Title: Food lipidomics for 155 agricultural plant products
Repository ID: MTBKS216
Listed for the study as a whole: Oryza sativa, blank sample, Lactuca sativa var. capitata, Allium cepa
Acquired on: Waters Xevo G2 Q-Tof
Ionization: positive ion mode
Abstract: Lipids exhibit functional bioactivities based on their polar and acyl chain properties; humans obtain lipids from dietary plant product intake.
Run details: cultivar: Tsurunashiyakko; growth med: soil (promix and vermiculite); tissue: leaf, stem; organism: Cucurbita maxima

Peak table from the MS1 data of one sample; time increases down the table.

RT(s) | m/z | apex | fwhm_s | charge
716 | 241.204 | 4.1e2 | 3 | -
717 | 693.439 | 5.7e2 | 1 | -
717 | 693.430 | 5.1e2 | 2 | -
717 | 279.156 | 4.8e2 | 2 | -
717 | 171.150 | 4.7e2 | 4 | -
717 | 1048.965 | 3.0e2 | 4 | -
717 | 690.507 | 6.3e2 | 4 | -
717 | 1024.981 | 4.9e2 | 2 | -
717 | 279.162 | 4.5e2 | 1 | -
717 | 879.844 | 3.6e2 | 2 | -
718 | 893.520 | 3.3e2 | 3 | -
718 | 690.488 | 6.3e2 | 2 | 1
718 | 894.541 | 3.7e2 | 3 | -
718 | 427.387 | 3.5e2 | 2 | -
719 | 1063.006 | 9.1e2 | 2 | -
719 | 689.485 | 4.8e2 | 2 | -
719 | 694.443 | 3.0e2 | 3 | -
719 | 1062.988 | 1.4e3 | 4 | 1
719 | 409.375 | 7.7e2 | 3 | -
719 | 413.267 | 4.0e2 | 2 | -
719 | 762.606 | 3.2e2 | 1 | -
720 | 188.962 | 1.1e3 | 4 | -
720 | 893.541 | 4.6e2 | 3 | -
720 | 241.199 | 6.6e2 | 2 | -
720 | 714.515 | 4.7e2 | 1 | -
720 | 149.933 | 1.3e3 | 19 | -
720 | 692.513 | 4.4e2 | 2 | -
721 | 169.134 | 4.6e2 | 2 | -
721 | 149.025 | 8.3e2 | 4 | -
721 | 756.572 | 2.9e2 | 2 | -
722 | 188.958 | 1.1e3 | 4 | -
722 | 716.512 | 4.2e2 | 4 | -
722 | 872.589 | 6.5e2 | 2 | -
722 | 710.482 | 3.6e2 | 2 | -
723 | 129.106 | 5.0e2 | 3 | -
723 | 241.202 | 3.6e2 | 4 | -
723 | 689.485 | 4.1e2 | 3 | -
723 | 111.093 | 3.4e2 | 2 | -
723 | 714.499 | 3.4e2 | 3 | -
723 | 118.090 | 3.1e2 | 2 | -
